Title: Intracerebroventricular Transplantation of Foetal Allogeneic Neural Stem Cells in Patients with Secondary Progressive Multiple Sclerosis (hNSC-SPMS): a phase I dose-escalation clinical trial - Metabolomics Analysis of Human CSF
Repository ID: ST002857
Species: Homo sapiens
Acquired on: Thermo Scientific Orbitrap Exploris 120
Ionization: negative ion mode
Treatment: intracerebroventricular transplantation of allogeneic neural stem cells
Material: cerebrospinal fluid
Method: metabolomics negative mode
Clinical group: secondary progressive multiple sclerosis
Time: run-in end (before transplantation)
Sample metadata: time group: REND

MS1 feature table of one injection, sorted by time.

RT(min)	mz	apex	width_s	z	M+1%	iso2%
3.10	241.0723	9.2e4	2	-	-	-
3.10	299.0808	8.3e4	4	-	-	-
3.10	629.0988	7.9e4	2	-	-	-
3.10	495.3692	6.9e4	1	-	-	-
3.10	371.1382	6.3e4	3	-	-	-
3.10	116.9723	5.9e4	13	-	-	-
3.10	521.1372	7.5e5	11	-	-	-
3.10	391.3060	7.0e5	5	-	-	-
3.10	91.0220	3.3e5	1	-	-	-
3.10	368.2656	3.2e5	10	-	-	-
3.10	473.3851	2.3e5	4	-	-	-
3.10	94.9808	1.5e5	21	-	-	-
3.10	783.0912	1.1e5	2	1	69	-
3.10	227.2017	1.1e5	2	-	-	-
3.10	840.5756	9.3e4	6	-	-	-
3.10	329.2883	8.2e4	5	-	-	-
3.10	157.1234	6.7e4	10	-	-	-
3.10	821.1165	6.5e5	2	1	72	56
3.10	365.2185	6.5e5	10	1	16	-
3.10	87.0088	2.5e5	11	-	-	-
3.10	745.1180	2.2e5	2	1	66	48
3.10	884.1117	2.2e5	2	1	52	51
3.10	523.1334	1.9e5	4	-	-	-
3.10	593.3730	1.9e5	12	-	-	-
3.10	377.2996	1.5e5	5	-	-	-
3.10	781.0938	1.3e5	1	-	-	-
3.10	353.2000	9.6e4	4	-	-	-
3.10	467.2866	8.9e4	12	-	-	-
3.10	240.0772	8.8e4	5	-	-	-
3.10	850.4903	8.2e4	5	-	-	-
3.10	939.0524	8.0e4	1	-	-	-
3.10	378.2938	7.1e4	8	-	-	-
3.10	225.0620	7.1e4	7	-	-	-
3.11	101.0245	1.8e5	12	-	-	-
3.11	431.1235	1.1e5	2	-	-	-
3.11	446.1395	1.1e5	2	-	-	-
3.11	940.0529	8.0e4	2	1	95	-
3.11	447.1361	8.0e4	2	-	-	-
3.11	385.1180	4.0e5	2	1	26	-
3.11	279.1636	9.4e4	11	-	-	-
3.11	820.5628	9.0e4	5	1	56	-
3.11	421.0946	7.8e4	2	-	-	-
3.11	291.2000	6.8e4	9	-	-	-
3.11	133.9918	6.4e4	11	-	-	-
3.12	519.3907	5.9e5	5	-	-	-
3.12	371.0658	4.4e5	2	1	23	-
3.12	155.0018	3.8e5	19	-	-	-
3.12	522.1373	2.8e5	6	-	-	-
3.12	792.5758	2.4e5	6	-	-	-
3.12	241.0390	2.0e5	2	-	-	-
3.12	300.0258	2.0e5	2	-	-	-
3.12	463.0958	1.6e5	1	-	-	-
3.12	491.0902	1.6e5	1	-	-	-
3.12	447.0641	1.5e5	6	-	-	-
3.12	505.1058	1.4e5	2	-	-	-
3.12	481.0615	1.2e5	2	-	-	-
3.12	792.5319	1.2e5	8	-	-	-
3.12	140.9861	1.0e5	16	-	-	-
3.12	869.1646	9.2e4	5	1	62	-
3.12	842.5913	9.1e4	5	-	-	-
3.12	389.0765	8.0e4	4	-	-	-
3.12	701.5944	7.6e4	4	-	-	-
3.12	357.0139	7.1e4	4	-	-	-
3.12	392.3172	7.0e4	4	-	-	-
3.12	600.1281	6.7e4	2	-	-	-
3.12	299.0265	1.2e6	2	-	-	-
3.12	614.1255	6.8e5	2	1	42	28
3.12	374.0440	6.4e5	1	-	-	-
3.12	305.1974	5.6e5	4	-	-	-
3.12	534.4095	5.6e5	4	-	-	-
3.12	375.0420	5.3e5	1	-	-	-
3.12	519.1037	2.3e5	2	1	35	-
3.12	491.3590	2.0e5	1	-	-	-
3.12	467.3145	1.5e5	1	-	-	-
3.12	301.0234	1.4e5	2	-	-	-
3.12	505.0512	1.2e5	8	1	53	-
3.12	449.0610	1.1e5	1	-	-	-
3.12	465.3072	9.1e4	5	-	-	-
3.12	171.1391	8.2e4	8	-	-	-
3.12	768.5307	8.2e4	5	-	-	-
3.12	589.3367	7.3e4	4	-	-	-
3.12	487.2681	6.9e4	4	-	-	-
3.12	611.3834	6.9e4	4	-	-	-
3.13	551.1299	8.3e5	2	1	40	26
3.13	126.9050	6.3e5	13	-	-	-
3.13	521.1008	3.5e5	1	1	29	21
3.13	389.0401	2.5e5	2	-	-	-
3.13	465.0728	1.4e5	1	-	-	-
3.13	871.1442	1.3e5	2	1	88	64
3.13	507.0851	1.1e5	1	-	-	-
3.13	425.0710	1.1e5	11	-	-	-
3.13	393.2961	1.1e5	9	-	-	-
3.13	367.2694	8.5e4	9	-	-	-
3.13	80.9749	6.0e4	2	-	-	-
3.13	89.0244	5.3e5	9	-	-	-
3.13	136.8632	2.4e5	7	-	-	-
3.13	201.9575	1.8e5	12	-	-	-
3.13	165.0194	1.7e5	9	-	-	-
3.13	163.0401	9.3e4	4	-	-	-
3.13	902.5218	8.0e4	8	-	-	-
